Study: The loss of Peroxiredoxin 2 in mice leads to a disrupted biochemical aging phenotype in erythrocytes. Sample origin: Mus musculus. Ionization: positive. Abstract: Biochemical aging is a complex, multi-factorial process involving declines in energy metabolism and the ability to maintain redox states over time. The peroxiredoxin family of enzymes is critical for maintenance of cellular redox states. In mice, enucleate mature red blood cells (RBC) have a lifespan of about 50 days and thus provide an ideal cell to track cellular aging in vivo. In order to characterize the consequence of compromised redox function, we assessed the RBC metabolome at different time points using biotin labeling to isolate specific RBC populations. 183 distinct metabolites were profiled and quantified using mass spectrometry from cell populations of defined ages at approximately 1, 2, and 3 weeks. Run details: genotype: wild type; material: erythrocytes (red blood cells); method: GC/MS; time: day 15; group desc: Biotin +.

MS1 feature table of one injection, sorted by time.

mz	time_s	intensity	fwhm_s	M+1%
61.1	291	2.5e5	1	11
79.2	291	1.6e5	2	-
52.9	291	1.5e5	2	-
60.1	291	1.0e5	1	-
132.5	291	9.5e4	2	-
78.1	291	7.6e4	2	-
84.0	292	8.3e4	1	-
107.0	292	7.3e4	2	-
281.1	292	1.5e5	7	-
170.1	292	7.4e4	3	-
141.8	293	1.4e5	2	-
116.0	293	1.5e5	1	-
191.1	293	1.2e5	2	-
187.2	293	8.4e4	1	-
141.2	293	8.3e4	2	-
118.2	293	7.2e4	2	-
117.1	293	7.0e4	2	-
56.1	293	2.6e5	1	-
59.1	293	2.5e5	1	-
101.1	293	2.1e5	1	-
203.2	293	2.1e5	2	22
206.4	293	1.3e5	3	-
140.1	293	6.5e4	1	-
130.4	293	6.5e4	1	-
208.1	294	1.5e5	4	-
193.1	294	7.7e4	7	-
132.2	295	7.1e4	2	-
176.2	295	2.9e5	1	-
80.6	295	1.4e5	2	-
61.0	295	9.3e4	1	-
87.1	295	9.1e4	1	-
96.1	295	8.1e4	3	-
57.2	295	7.8e4	1	-
177.2	295	7.1e4	1	-
282.1	295	6.5e4	2	-
117.1	295	6.4e4	1	-
146.2	295	2.5e5	1	-
59.1	295	2.2e5	1	-
66.1	295	1.9e5	2	-
58.1	295	1.2e5	2	-
145.5	295	9.6e4	2	-
86.2	295	9.0e4	3	-
99.8	295	7.0e4	3	-
67.0	295	6.2e4	2	-
131.1	295	1.1e5	2	-
133.0	296	1.0e5	6	-
187.7	296	8.7e4	2	-
115.1	296	8.6e4	3	-
100.2	296	1.0e5	3	-
170.1	296	6.9e4	3	-
266.8	297	7.5e4	4	-
189.1	297	6.4e4	2	-
282.2	298	8.0e4	1	-
146.6	298	1.5e5	2	-
280.5	298	9.0e4	2	-
191.6	298	1.1e5	2	-
54.2	298	6.4e4	1	-
218.1	299	9.0e4	1	22
78.0	300	6.6e4	1	-
131.1	301	1.8e5	2	-
189.2	301	1.2e5	2	-
58.1	301	8.6e4	2	-
144.1	301	2.2e5	1	-
59.1	301	1.2e5	2	-
86.1	301	1.2e5	2	-
191.8	301	1.1e5	2	-
187.1	301	9.8e4	1	-
190.1	301	6.9e4	1	-
187.7	301	1.7e5	2	-
56.1	301	9.4e4	2	-
70.1	301	8.0e4	3	-
100.1	301	8.0e4	3	-
117.1	301	7.6e4	1	-
133.0	301	1.0e5	3	-
145.6	301	7.0e4	1	-
267.1	302	2.3e5	2	31
355.1	302	2.3e5	1	30
356.4	302	7.7e4	2	-
146.1	302	9.3e4	3	-
55.1	303	6.1e4	2	-
146.5	303	1.8e5	2	-
65.9	304	6.2e4	1	-
158.0	305	1.7e5	1	13
116.1	305	1.0e5	2	-
57.7	305	8.5e4	1	-
193.1	305	1.1e5	2	-
100.1	305	1.0e5	3	-
86.1	306	2.6e5	1	-
71.3	306	8.0e4	3	-
69.0	306	2.2e5	2	-
216.1	306	2.0e5	1	25
231.3	306	1.4e5	2	-
58.2	306	1.0e5	2	-
145.5	306	7.6e4	2	-
119.4	306	7.4e4	2	-
130.4	306	7.2e4	2	-
131.9	306	6.4e4	1	-
59.1	306	1.5e5	2	-
146.1	306	1.3e5	2	-
131.1	306	9.9e4	2	-
